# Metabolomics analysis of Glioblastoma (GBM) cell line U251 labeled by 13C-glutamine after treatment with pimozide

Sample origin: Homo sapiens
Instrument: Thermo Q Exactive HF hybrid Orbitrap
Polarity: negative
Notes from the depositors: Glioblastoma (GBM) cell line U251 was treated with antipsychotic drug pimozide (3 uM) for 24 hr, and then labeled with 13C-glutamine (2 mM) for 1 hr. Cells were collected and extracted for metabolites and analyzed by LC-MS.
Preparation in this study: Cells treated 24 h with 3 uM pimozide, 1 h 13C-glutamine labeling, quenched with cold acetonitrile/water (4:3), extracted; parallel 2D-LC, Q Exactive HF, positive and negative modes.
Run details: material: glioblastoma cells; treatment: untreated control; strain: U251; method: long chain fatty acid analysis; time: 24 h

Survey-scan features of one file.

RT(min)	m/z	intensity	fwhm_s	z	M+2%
8.26	285.153	2.3e5	4	1	-
8.26	253.181	6.0e4	5	-	-
8.27	320.191	1.8e5	5	1	-
8.27	243.197	1.0e5	4	-	-
8.28	425.303	7.8e4	3	1	-
8.28	439.318	6.5e4	3	1	-
8.28	617.779	6.3e4	3	2	-
8.28	510.284	5.0e4	3	-	-
8.29	467.266	1.3e5	3	1	-
8.31	376.253	8.1e4	3	1	-
8.32	213.150	2.7e5	5	-	-
8.32	360.276	1.3e5	3	1	-
8.32	374.292	1.1e5	3	1	-
8.35	431.097	5.3e4	4	-	-
8.38	489.212	6.9e4	3	1	-
8.38	475.195	6.3e4	3	1	-
8.38	311.187	1.9e5	4	1	-
8.38	251.130	5.8e4	5	-	-
8.38	295.155	1.1e5	78	-	-
8.39	601.783	7.6e4	3	2	-
8.40	229.145	4.9e4	5	-	-
8.40	459.202	1.4e5	4	1	-
8.40	281.176	1.2e5	5	1	-
8.41	473.218	1.7e5	4	-	-
8.41	388.235	5.4e4	2	-	-
8.41	241.181	2.0e5	8	1	-
8.41	243.197	1.1e5	4	-	-
8.42	376.253	1.8e5	3	1	-
8.42	573.330	1.0e5	4	1	-
8.43	300.218	1.0e5	15	-	-
8.43	458.313	5.1e4	3	-	-
8.43	396.251	9.2e4	3	1	-
8.43	393.101	6.2e4	4	1	-
8.44	361.166	6.8e4	4	-	-
8.45	281.140	8.5e4	6	-	-
8.45	235.171	5.3e4	13	-	-
8.46	225.150	2.0e5	11	-	-
8.46	193.124	1.2e5	4	-	-
8.46	436.271	1.0e5	3	1	-
8.46	467.296	9.7e4	2	1	-
8.47	575.287	1.1e5	3	-	-
8.47	397.308	5.1e4	2	-	-
8.48	561.271	1.1e5	3	1	-
8.49	493.237	6.8e4	4	-	-
8.49	394.237	6.0e4	3	1	-
8.50	528.331	5.4e4	2	-	-
8.50	514.315	7.5e4	2	-	-
8.52	427.355	7.0e4	3	1	-
8.52	347.264	2.1e5	3	1	-
8.52	510.284	1.3e5	2	1	-
8.52	524.300	9.8e4	2	-	-
8.54	495.261	1.1e5	3	-	-
8.54	351.183	6.1e4	11	-	-
8.55	251.130	1.3e5	5	-	-
8.56	295.138	7.2e4	9	-	-
8.57	401.164	2.6e5	4	1	-
8.57	248.080	1.0e5	64	-	-
8.57	297.171	2.8e5	5	1	-
8.57	283.155	8.0e4	4	-	-
8.57	250.154	8.6e4	3	-	-
8.58	243.197	1.4e5	3	1	-
8.58	475.197	2.9e5	3	1	6
8.58	489.213	2.7e5	3	1	-
8.58	418.318	1.5e5	2	1	-
8.58	425.249	7.0e4	2	1	-
8.58	404.302	1.8e5	2	1	-
8.59	302.234	7.6e4	3	-	-
8.60	286.185	1.0e5	9	1	-
8.61	323.151	8.8e4	4	1	-
8.61	417.230	6.6e4	3	1	-
8.61	362.292	1.7e5	3	1	-
8.61	277.145	8.3e4	9	-	-
8.61	197.098	6.6e4	4	-	-
8.61	376.307	1.3e5	3	1	-
8.62	355.297	2.6e5	3	1	-
8.62	339.182	1.0e5	8	-	-
8.63	443.096	5.4e4	4	-	-
8.64	257.213	7.7e4	4	-	-
8.64	414.261	5.0e4	2	-	-
8.64	283.192	9.1e4	5	-	-
8.64	370.992	5.9e4	124	-	-
8.65	222.077	4.9e4	4	-	-
8.65	390.287	1.1e5	3	1	-
8.65	376.272	1.1e5	3	1	-
8.66	341.234	1.9e5	4	-	-
8.66	345.018	5.4e4	78	-	-
8.67	329.234	1.7e5	4	1	-
8.67	483.008	6.4e4	151	-	-
8.67	343.001	8.1e4	105	-	-
8.67	483.048	5.5e4	118	-	-
8.67	385.180	5.2e4	3	-	-
8.67	503.115	2.2e5	3	1	11
8.67	499.172	2.2e5	3	-	-
8.67	487.021	1.2e5	160	-	-
8.67	519.027	1.1e5	123	-	-
8.67	338.989	7.3e4	104	-	-
8.67	615.317	7.2e4	3	-	-
8.67	385.011	6.2e4	101	-	-
8.67	355.169	6.2e4	3	-	-
8.67	349.012	6.0e4	262	-	-
